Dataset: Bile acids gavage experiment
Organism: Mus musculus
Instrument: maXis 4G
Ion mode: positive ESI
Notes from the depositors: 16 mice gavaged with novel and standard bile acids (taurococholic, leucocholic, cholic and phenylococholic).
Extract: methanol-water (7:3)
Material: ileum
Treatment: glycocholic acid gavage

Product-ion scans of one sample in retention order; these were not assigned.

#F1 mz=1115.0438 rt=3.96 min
++++ (> 50 %)	628.3362,1115.0444
+++ (15–50 %)	290.1469,361.1850,629.3415,790.3693,791.4010,879.4967,1111.5459
++ (4–15 %)	207.0643,556.3732,792.4001,1111.0709,1112.5282

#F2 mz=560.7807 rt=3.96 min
++++ (> 50 %)	223.1070,251.1004,380.1439,398.1648
+++ (15–50 %)	132.1025,186.0856,229.1539,231.1687,287.1331,381.1476,493.2280,497.2376
++ (4–15 %)	213.0880,399.1684

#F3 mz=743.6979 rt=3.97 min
++++ (> 50 %)	201.1208,229.1526,514.2835,628.3347
+++ (15–50 %)	136.0758,187.1047,203.0959,229.1165,300.1569,326.2065,392.1742,468.2852,629.3384,741.4438

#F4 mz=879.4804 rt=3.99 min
++++ (> 50 %)	242.1500,484.2766,647.3381,760.4201,879.4854
+++ (15–50 %)	355.2325,406.1944,456.2785,485.2755,548.2673,619.3438,620.3438,648.3408,761.4233

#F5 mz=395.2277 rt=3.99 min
++++ (> 50 %)	120.0800,185.0920
+++ (15–50 %)	86.0985,136.0807,143.1174,144.1254,167.0821,171.1121,175.1065,217.1322,280.1608,314.1459,332.1584
++ (4–15 %)	245.1295

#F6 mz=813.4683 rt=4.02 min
++++ (> 50 %)	229.1528,468.2447,486.2547,585.3246
+++ (15–50 %)	136.0768,159.0921,201.1249,293.1122,316.1510,487.2585,567.3102,586.3254,698.3704,811.4232

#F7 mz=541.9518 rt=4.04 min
++++ (> 50 %)	147.1129,201.1239,229.1193,278.1521
+++ (15–50 %)	86.0981,129.1035,130.0873,136.0756,183.1098,200.1372,202.1252,226.1166,229.1517,243.1357

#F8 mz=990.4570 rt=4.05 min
++++ (> 50 %)	990.4583
+++ (15–50 %)	273.1519,387.1593,696.3333
++ (4–15 %)	129.1034,186.1219,203.1013,215.1376,261.1227,348.1527,420.2220,533.2606,697.3370,825.3881

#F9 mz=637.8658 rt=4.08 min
++++ (> 50 %)	199.1797,227.1738,326.2426
+++ (15–50 %)	425.3103
++ (4–15 %)	136.0753,171.1486,199.1437,200.1830,228.1761,312.2247,327.2438,397.3161,425.7115,489.3062

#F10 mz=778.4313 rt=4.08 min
++++ (> 50 %)	484.2774,485.2776,647.3461
+++ (15–50 %)	136.0757,187.1031,242.1522,327.2401,355.2302,372.1920,383.2307,456.2833,457.2864,537.2963,648.3396

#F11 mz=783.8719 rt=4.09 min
++++ (> 50 %)	215.1374
+++ (15–50 %)	159.0910
++ (4–15 %)	216.1401,229.1520,383.2288,391.2002,401.2182,402.2215,447.2034,471.2442,500.2722,570.3076,661.3387,677.3035

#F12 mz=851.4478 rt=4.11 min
++++ (> 50 %)	342.2023,633.3253,851.4500
+++ (15–50 %)	120.0801,177.0536,227.1736,229.1537,320.1245,433.2097,461.2709,502.2378,546.2985,615.3124,746.4081

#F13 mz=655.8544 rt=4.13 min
++++ (> 50 %)	173.1274,201.1220
+++ (15–50 %)	136.0749,215.1361
++ (4–15 %)	129.1009,147.1127,174.1259,183.1499,229.1282,229.1550,284.1540,302.1731,355.2023,373.2040

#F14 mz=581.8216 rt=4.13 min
++++ (> 50 %)	199.1426
+++ (15–50 %)	86.0960,120.0821,171.1475,175.1178,185.1646,200.1496,213.1588,215.1347,228.1313,229.1502,327.1961,428.2431
++ (4–15 %)	233.1596

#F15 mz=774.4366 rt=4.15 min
++++ (> 50 %)	229.1531
+++ (15–50 %)	120.0829,219.1479,247.1421,300.1546,433.2056,447.2245,518.2956,546.2910,547.2964
++ (4–15 %)	230.1562,272.1604,315.2052,519.3020

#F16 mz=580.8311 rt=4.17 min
++++ (> 50 %)	199.1426,201.1233
+++ (15–50 %)	86.0978,132.1005,171.1486,173.1282,195.0857,200.1465,226.1211,229.1150,229.1530,245.1830,312.2229,471.2123

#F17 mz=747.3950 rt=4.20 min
++++ (> 50 %)	104.0537,187.1459,201.1238,215.1384,260.1066,747.3875
+++ (15–50 %)	159.0929,229.1527,243.0756,243.1332,373.1846,500.3540,744.4636,745.3825

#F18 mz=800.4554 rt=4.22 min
++++ (> 50 %)	229.1537,342.1999,473.2410,572.3118
+++ (15–50 %)	136.0775,201.1252,213.1560,215.1372,231.1123,288.0841,343.2050,459.2177,544.3126,573.3163

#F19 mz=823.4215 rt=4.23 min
++++ (> 50 %)	493.2770,511.2849
+++ (15–50 %)	187.1039,203.1033,214.1225,221.1129,260.1008,280.1690,352.1529,462.2668,480.2711,512.2822,513.3004,610.3194

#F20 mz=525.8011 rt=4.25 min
++++ (> 50 %)	263.1386,480.2759
+++ (15–50 %)	155.0810,264.1383,337.2515,462.2656,463.2722,482.2770
++ (4–15 %)	120.0820,126.0201,159.0906,229.1593,270.1091,498.2870

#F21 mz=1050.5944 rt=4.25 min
++++ (> 50 %)	480.2764
+++ (15–50 %)	462.2648,481.2816,498.2849,516.2977,538.2784,1050.5959
++ (4–15 %)	463.2711,482.2745,499.3019,517.2985,1031.5685,1031.6104,1032.6006

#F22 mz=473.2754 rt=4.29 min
++++ (> 50 %)	215.1210
+++ (15–50 %)	86.0981,159.0896,201.1059,201.1258,216.1217
++ (4–15 %)	129.1013,158.0625,172.0822,180.1016,199.1744,217.1276,227.1733,243.1312

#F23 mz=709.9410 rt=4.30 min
++++ (> 50 %)	214.1178
+++ (15–50 %)	86.0969,244.1639,299.2083,327.2045
++ (4–15 %)	200.1031,215.1358,245.1295,245.1581,279.1330,362.2375,462.2727,480.2803,649.3489

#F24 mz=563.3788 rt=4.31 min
++++ (> 50 %)	563.3795
++ (4–15 %)	120.0792,136.0759,175.1205,183.1427,185.1635,243.1646,355.2561,560.2692
+ (≤ 4 %)	159.0952,178.1285,185.1253,346.1129,510.3197

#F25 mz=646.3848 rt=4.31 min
++++ (> 50 %)	215.1381
+++ (15–50 %)	227.1721
++ (4–15 %)	199.1779,216.1431,228.1768,286.1745,340.2569
+ (≤ 4 %)	221.1135,229.1537,233.1604,268.1614,383.2326,480.2776,498.2398

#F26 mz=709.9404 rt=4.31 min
++++ (> 50 %)	214.1175,327.2043
+++ (15–50 %)	86.0994,244.1675,299.2054,328.2040,480.2720
++ (4–15 %)	126.0205,132.1039,136.0819,185.1596,215.1272,462.2661,546.8340

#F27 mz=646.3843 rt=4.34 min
++++ (> 50 %)	215.1384
+++ (15–50 %)	227.1734
++ (4–15 %)	116.0774,132.1042,199.1760,201.1234,216.1452,229.1176,230.1224,286.1764
+ (≤ 4 %)	86.0998,169.0962,287.1711,400.1812

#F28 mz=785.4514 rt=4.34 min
++++ (> 50 %)	480.2744
+++ (15–50 %)	345.1555,458.2419,462.2637,463.2668,481.2782,498.2844,538.2777
++ (4–15 %)	126.0218,214.1174,215.1366,337.2502,482.2788,571.3206

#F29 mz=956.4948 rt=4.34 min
++++ (> 50 %)	441.1990
+++ (15–50 %)	177.0540,265.1528,442.2011,480.2771
++ (4–15 %)	266.1596,291.1324,462.2606
+ (≤ 4 %)	178.0524,292.1318,441.1222,443.2001,463.2644,481.2757

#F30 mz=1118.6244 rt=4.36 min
++++ (> 50 %)	531.2552,1118.6228
+++ (15–50 %)	480.2774,532.2567
++ (4–15 %)	425.3139,462.2700,481.2784,489.3111,513.2438,560.3860,588.3723,694.3205,793.3870,794.3907

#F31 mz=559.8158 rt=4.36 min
++++ (> 50 %)	147.0762,199.1792,227.1737,248.1212,531.2531
+++ (15–50 %)	130.0534,249.1239,256.1413,263.1344,284.1376,326.2418,385.1868,425.3077,489.3069

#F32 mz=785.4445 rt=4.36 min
++++ (> 50 %)	480.2758
+++ (15–50 %)	462.2628,481.2786,498.2863,516.2902,538.2783
++ (4–15 %)	126.0254,463.2676,482.2801,499.2908,500.2823,517.2927,539.2891,571.3243

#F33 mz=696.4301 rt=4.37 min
++++ (> 50 %)	242.1114,355.1959
+++ (15–50 %)	86.0985,201.1235,227.1726,229.1515,263.1448,284.1360,327.1999,337.2495,354.2030,462.2634
++ (4–15 %)	243.1136,449.2186

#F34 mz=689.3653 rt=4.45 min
++++ (> 50 %)	159.1135,187.1065,632.3721
+++ (15–50 %)	217.1318,229.1587,245.1230,316.1494,459.2449,459.2701,460.2627,531.7827,542.2387,633.3752,689.3753

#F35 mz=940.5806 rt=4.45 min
++++ (> 50 %)	480.2755
+++ (15–50 %)	462.2659,481.2788,498.2863
++ (4–15 %)	355.2533,371.2546,389.2693,463.2624,481.2278,482.2802,496.2741,499.2917,500.2935,516.2982

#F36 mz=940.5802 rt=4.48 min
++++ (> 50 %)	480.2740
+++ (15–50 %)	353.2436,462.2659,481.2738,498.2853,516.2986
++ (4–15 %)	229.1522,371.2542,463.2630,482.2811,496.2719,499.2894,514.2853,629.3284

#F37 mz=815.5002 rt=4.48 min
++++ (> 50 %)	325.1859,442.2649
+++ (15–50 %)	212.1025,216.0966,261.1570,443.2707
++ (4–15 %)	120.0814,201.1222,228.1349,233.1633,261.1267,298.2147,425.2298,462.2585

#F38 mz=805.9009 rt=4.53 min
++++ (> 50 %)	215.1024,362.1702
+++ (15–50 %)	187.1100,363.1717,475.2538,476.2518
++ (4–15 %)	120.0801,262.1495,425.2142,462.2678,485.2645,532.2883,633.3154,717.3196

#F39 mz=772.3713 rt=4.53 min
++++ (> 50 %)	262.1169,345.1538,363.1635
+++ (15–50 %)	120.0797,233.0910,234.1231,263.1222,279.1142,279.1687,476.1927
++ (4–15 %)	335.1736,346.1573,364.1765,494.2013

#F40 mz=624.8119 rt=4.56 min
++++ (> 50 %)	247.1098,622.0259
+++ (15–50 %)	185.1627,623.0291
++ (4–15 %)	213.1585,248.1129,249.1081
+ (≤ 4 %)	229.1179,284.1953,360.1923,398.2200,414.1733,529.2089,540.0073

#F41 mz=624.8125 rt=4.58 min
++++ (> 50 %)	247.1101,622.0295
+++ (15–50 %)	623.0297
++ (4–15 %)	185.1643,213.1602,248.1129
+ (≤ 4 %)	120.0813,150.0622,229.1546,249.1055,280.1397,328.1866,529.1956,540.0034

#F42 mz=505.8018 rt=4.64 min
++++ (> 50 %)	229.1532,358.1395
+++ (15–50 %)	171.1490,199.1411,229.1011,471.2254
++ (4–15 %)	86.0999,183.1485,201.1025,215.1345,230.0959,230.1561,359.1431,472.2336

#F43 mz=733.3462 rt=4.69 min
++++ (> 50 %)	234.1225,262.1174
+++ (15–50 %)	159.0921,345.1543,363.1666,480.2505,480.2759
++ (4–15 %)	215.1343,217.1189,235.1265,333.1776,462.2462,712.3248,733.3433

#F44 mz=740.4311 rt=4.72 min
++++ (> 50 %)	147.0758,260.1554,270.1812,488.2522
+++ (15–50 %)	130.0476,147.1106,171.1119,225.1532,342.1833,383.2677
++ (4–15 %)	185.1646,213.1562,275.1676,454.2987

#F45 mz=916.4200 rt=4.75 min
++++ (> 50 %)	229.1526
+++ (15–50 %)	230.1526,344.1808,480.2747
++ (4–15 %)	147.1125,345.1860,374.2297,462.2673,463.2497,464.2887,491.2488,498.3208,505.1946,537.3392

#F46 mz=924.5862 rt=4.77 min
++++ (> 50 %)	462.2627,922.0087
+++ (15–50 %)	480.2737,498.2856,516.2974,923.0094
++ (4–15 %)	337.2473,463.2710,464.2722,481.2771,499.2867,517.2997,518.2999,520.3033

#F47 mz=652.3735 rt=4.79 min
++++ (> 50 %)	263.1369
++ (4–15 %)	264.1383,376.2161
+ (≤ 4 %)	86.0956,165.0965,199.1784,200.1380,213.1544,215.1330,225.1630,243.1798,464.2588,645.3627,649.3585

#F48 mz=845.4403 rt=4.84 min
++++ (> 50 %)	219.1327,347.1889,688.3710
+++ (15–50 %)	220.1354,242.1479,329.1854,348.1958,462.2672,470.2397,480.2682,498.2884,689.3696,690.3596,845.4487

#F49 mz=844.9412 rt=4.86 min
++++ (> 50 %)	219.1332,347.1908,688.3705
+++ (15–50 %)	185.1633,213.1588,242.1501,371.2582,389.2681,425.2849,470.2462,689.3714,844.9456
++ (4–15 %)	329.1801,786.9038

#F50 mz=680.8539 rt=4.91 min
++++ (> 50 %)	360.1916
+++ (15–50 %)	132.1005,185.1634,201.1056,213.1577,229.0993,263.1408,361.1997
++ (4–15 %)	120.0821,186.1654,317.2525,328.1856,353.2243,622.0222

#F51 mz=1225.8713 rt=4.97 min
++++ (> 50 %)	817.5814,818.5847
+++ (15–50 %)	373.2717,391.2821
++ (4–15 %)	355.2612,374.2750,392.2859,409.2926,819.5878
+ (≤ 4 %)	356.2646,407.2763,410.2957,799.5736,820.5930

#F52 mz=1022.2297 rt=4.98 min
++++ (> 50 %)	373.2719,391.2824,817.5823
+++ (15–50 %)	355.2619,374.2754,392.2851,409.2931,818.5847
++ (4–15 %)	356.2649,407.2760,410.2991,819.5884
+ (≤ 4 %)	375.2768,393.2861

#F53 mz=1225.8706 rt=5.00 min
++++ (> 50 %)	817.5807,818.5840
+++ (15–50 %)	373.2712,391.2815,409.2925
++ (4–15 %)	355.2620,374.2748,392.2862,407.2757,819.5858
+ (≤ 4 %)	356.2651,410.2938,815.5676,820.5936

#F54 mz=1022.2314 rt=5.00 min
++++ (> 50 %)	373.2710,391.2821
+++ (15–50 %)	355.2615,374.2741,392.2889,409.2910,817.5787,818.5843
++ (4–15 %)	356.2663,375.2766,389.2653,407.2811,410.2961,819.5927

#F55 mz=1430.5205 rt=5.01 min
++++ (> 50 %)	817.5811
+++ (15–50 %)	818.5816,819.5940
++ (4–15 %)	204.0905,207.0616,356.2698,373.2681,391.2817,409.2891,432.2733,820.5883,1161.7468,1225.8604,1226.9132

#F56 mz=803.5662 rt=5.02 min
++++ (> 50 %)	341.2460
+++ (15–50 %)	342.2476,355.2606,359.2560
++ (4–15 %)	323.2358,360.2592,373.2726,377.2717
+ (≤ 4 %)	213.1602,343.2530,353.2489,356.2640,374.2732,412.3031

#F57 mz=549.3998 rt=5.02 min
++++ (> 50 %)	549.3980
++ (4–15 %)	110.0694,175.1187,203.1376,215.1790,355.2632,409.1865,411.1629,411.2554,426.1872,444.1944,445.2034,463.2076,531.3759

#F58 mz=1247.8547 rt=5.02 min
++++ (> 50 %)	431.2750
+++ (15–50 %)	373.2722,429.2605,432.2818,839.5643
++ (4–15 %)	374.2794,391.2783,409.2925,427.3225,430.2561,433.2795,472.3097,817.5820,840.5638

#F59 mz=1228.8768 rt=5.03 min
++++ (> 50 %)	373.2719
+++ (15–50 %)	355.2619,374.2751,391.2820,817.5818
++ (4–15 %)	356.2642,375.2778,392.2847,818.5857,819.5887
+ (≤ 4 %)	393.2892,409.2939,412.3042,799.5670

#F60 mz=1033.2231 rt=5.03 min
++++ (> 50 %)	373.2733
+++ (15–50 %)	355.2582,374.2755,391.2877,426.3192,431.2717,817.5746,839.5534
++ (4–15 %)	356.2625,409.3034,432.2818,818.5872,819.5812,840.5660

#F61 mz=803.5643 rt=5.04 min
++++ (> 50 %)	341.2456,359.2564
+++ (15–50 %)	342.2493,355.2639,373.2731
++ (4–15 %)	323.2348,360.2590,374.2722,377.2675
+ (≤ 4 %)	356.2630,391.2790,395.2409,395.2760,412.3047

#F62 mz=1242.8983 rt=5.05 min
++++ (> 50 %)	373.2726,426.3201,431.2752
+++ (15–50 %)	355.2631,374.2776,391.2827,424.3034,427.3217,429.2585,817.5814,818.5880,839.5656
++ (4–15 %)	392.2888,425.3072

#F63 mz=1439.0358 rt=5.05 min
++++ (> 50 %)	817.5864,818.5838
+++ (15–50 %)	373.2684,815.5728,819.5943
++ (4–15 %)	424.3016,426.3230,816.5827,832.5818,834.6080,839.5729,840.5614,1225.8716,1226.8761

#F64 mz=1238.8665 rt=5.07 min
++++ (> 50 %)	424.3041
+++ (15–50 %)	425.3077,813.5519,830.5790,831.5813
++ (4–15 %)	353.2457,373.2746,389.2668,426.3135,814.5536,815.5642,816.5682,832.5862,835.5342

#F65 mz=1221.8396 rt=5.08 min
++++ (> 50 %)	373.2721,389.2672,813.5511
+++ (15–50 %)	353.2463,355.2607,374.2755,391.2813,814.5554,815.5654,816.5709
++ (4–15 %)	371.2564,390.2708,407.2766,817.5805

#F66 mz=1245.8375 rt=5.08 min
++++ (> 50 %)	429.2595,431.2750,835.5328,836.5359,837.5443
+++ (15–50 %)	373.2738,424.3053,425.3073,430.2628,447.2695,838.5491
++ (4–15 %)	426.3116,432.2767,839.5550

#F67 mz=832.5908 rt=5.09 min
++++ (> 50 %)	353.2459,389.2674
+++ (15–50 %)	335.2363,354.2493,371.2566,373.2721,390.2706,407.2780,424.3047,429.2598
++ (4–15 %)	355.2590,372.2604,425.3081,447.2711

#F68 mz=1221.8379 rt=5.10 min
++++ (> 50 %)	373.2723,389.2673,813.5519,814.5563
+++ (15–50 %)	353.2458,355.2622,371.2569,374.2762,390.2705,391.2821,407.2776,815.5657,816.5710
++ (4–15 %)	795.5433

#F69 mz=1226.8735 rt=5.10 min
++++ (> 50 %)	373.2724
+++ (15–50 %)	353.2462,355.2621,374.2753,389.2670,390.2721,391.2808,407.2788,814.5541,815.5651,816.5706
++ (4–15 %)	392.2864,408.2786,817.5801

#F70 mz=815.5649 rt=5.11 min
++++ (> 50 %)	353.2466,355.2624,371.2571,373.2728,389.2681
+++ (15–50 %)	335.2360,354.2507,356.2657,374.2762,390.2717
++ (4–15 %)	271.1671,372.2614,391.2819,407.2790

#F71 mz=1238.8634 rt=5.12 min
++++ (> 50 %)	424.3041
+++ (15–50 %)	389.2669,425.3079,813.5499,830.5799,835.5298
++ (4–15 %)	371.2572,407.2744,429.2604,814.5560,815.5574,831.5829,832.5861,836.5377

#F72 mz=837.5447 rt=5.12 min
++++ (> 50 %)	429.2602
+++ (15–50 %)	430.2631,431.2748,447.2696
++ (4–15 %)	353.2469,354.2477,355.2592,373.2726,374.2773,389.2693,390.2685,432.2787,448.2776
+ (≤ 4 %)	391.2779

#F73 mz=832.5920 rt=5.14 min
++++ (> 50 %)	353.2456,373.2714,389.2671,391.2816
+++ (15–50 %)	355.2604,371.2562,374.2754,390.2679,407.2764,424.3049,426.3187
++ (4–15 %)	356.2642,372.2570,392.2847

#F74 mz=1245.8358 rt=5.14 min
++++ (> 50 %)	426.3185,431.2743
+++ (15–50 %)	373.2710,391.2849,427.3222,429.2592,432.2787,837.5479,838.5490,839.5649
++ (4–15 %)	430.2618,447.2651,817.5739,840.5606

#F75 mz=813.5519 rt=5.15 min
++++ (> 50 %)	355.2612,373.2714
+++ (15–50 %)	391.2823
++ (4–15 %)	337.2509,353.2456,356.2651,374.2758
+ (≤ 4 %)	159.1165,319.2401,343.2616,354.2499,371.2559,389.2668,392.2849

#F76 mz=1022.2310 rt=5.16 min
++++ (> 50 %)	391.2828,817.5814
+++ (15–50 %)	373.2722,392.2863,818.5852
++ (4–15 %)	355.2624,374.2771,393.2900,819.5873
+ (≤ 4 %)	356.2660,375.2786,799.5702,820.5926

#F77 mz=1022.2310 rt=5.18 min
++++ (> 50 %)	391.2823,817.5806
+++ (15–50 %)	373.2713,392.2862,818.5851
++ (4–15 %)	355.2604,374.2745,393.2919,819.5892
+ (≤ 4 %)	356.2624,375.2768,799.5685,800.5791,820.5930

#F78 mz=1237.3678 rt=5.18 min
++++ (> 50 %)	426.3203,817.5858,818.5884
+++ (15–50 %)	373.2707,391.2826,839.5604,840.5645
++ (4–15 %)	374.2694,392.2840,424.3007,427.3268,431.2745,819.5812,841.5670

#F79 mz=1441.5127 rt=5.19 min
++++ (> 50 %)	817.5812,818.5839
+++ (15–50 %)	391.2780,426.3204,819.5908,839.5635,840.5638
++ (4–15 %)	373.2725,427.3246,820.5887,834.5980,841.5813
+ (≤ 4 %)	431.2723,835.6204

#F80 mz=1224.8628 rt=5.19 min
++++ (> 50 %)	817.5807
+++ (15–50 %)	391.2817,818.5842
++ (4–15 %)	373.2726,392.2850,819.5863
+ (≤ 4 %)	355.2622,374.2745,799.5694,815.5644,816.5689,820.5904

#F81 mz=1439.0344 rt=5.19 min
++++ (> 50 %)	817.5845,818.5878
+++ (15–50 %)	426.3209,839.5641,840.5699
++ (4–15 %)	373.2702,391.2842,392.2879,427.3282,819.5864,820.5769,834.6096,835.6115
+ (≤ 4 %)	431.2784

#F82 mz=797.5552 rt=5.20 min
++++ (> 50 %)	353.2462,371.2564
+++ (15–50 %)	354.2466,355.2600,372.2605,373.2698
++ (4–15 %)	335.2379,389.2680,391.2820
+ (≤ 4 %)	245.1534,271.1634,311.1984,336.2326,356.2632

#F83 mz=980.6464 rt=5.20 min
++++ (> 50 %)	518.3260,536.3376,554.3429,572.3559
+++ (15–50 %)	182.0836,337.2495,519.3270,537.3400,555.3430,573.3635
++ (4–15 %)	520.3380,536.2540,538.3345,574.3674

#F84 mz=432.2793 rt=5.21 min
++++ (> 50 %)	95.0871,119.0837,429.2574,430.2677,432.2832
+++ (15–50 %)	131.0896,135.0827,135.1165,147.1130,160.1218,161.1385,193.1214,214.1802,225.1614

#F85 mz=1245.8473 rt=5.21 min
++++ (> 50 %)	426.3228,839.5640
+++ (15–50 %)	427.3245,429.2578,431.2668,817.5897,818.5910,837.5457,838.5437,840.5579
++ (4–15 %)	391.2813,424.2985,836.5688,841.5624

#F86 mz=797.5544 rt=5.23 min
++++ (> 50 %)	353.2452,371.2571
+++ (15–50 %)	372.2579,373.2708
++ (4–15 %)	159.1177,229.1222,245.1518,335.2411,354.2469,355.2608,356.2603,389.2703,391.2810
+ (≤ 4 %)	293.2083

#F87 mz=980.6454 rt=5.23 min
++++ (> 50 %)	518.3321,536.3375,554.3454,572.3505
+++ (15–50 %)	182.0770,337.2481,519.3322,520.3286,537.3336,573.3566
++ (4–15 %)	263.1336,355.2589,555.3546,556.3436

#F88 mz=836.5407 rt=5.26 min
++++ (> 50 %)	429.2597
+++ (15–50 %)	430.2633,431.2745
++ (4–15 %)	373.2712,391.2836,424.3060,425.3080,426.3178,432.2794
+ (≤ 4 %)	371.2544,389.2711,407.2801,408.2805,836.5394

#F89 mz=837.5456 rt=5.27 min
++++ (> 50 %)	429.2586
+++ (15–50 %)	430.2620,431.2729
++ (4–15 %)	432.2776
+ (≤ 4 %)	355.2615,371.2533,372.2599,373.2710,391.2832,407.2784,408.2786,447.2682

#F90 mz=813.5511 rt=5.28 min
++++ (> 50 %)	353.2441,371.2553,389.2658
+++ (15–50 %)	354.2473,355.2602,372.2580,373.2707,390.2687,407.2760
++ (4–15 %)	335.2353,343.2605,391.2799,408.2814
+ (≤ 4 %)	271.1684

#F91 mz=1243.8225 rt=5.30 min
++++ (> 50 %)	429.2592
+++ (15–50 %)	430.2605,835.5379,836.5406
++ (4–15 %)	431.2692,837.5412
+ (≤ 4 %)	389.2700,407.2715,424.3061,425.3118,426.3102,427.2489,838.5472,839.5814
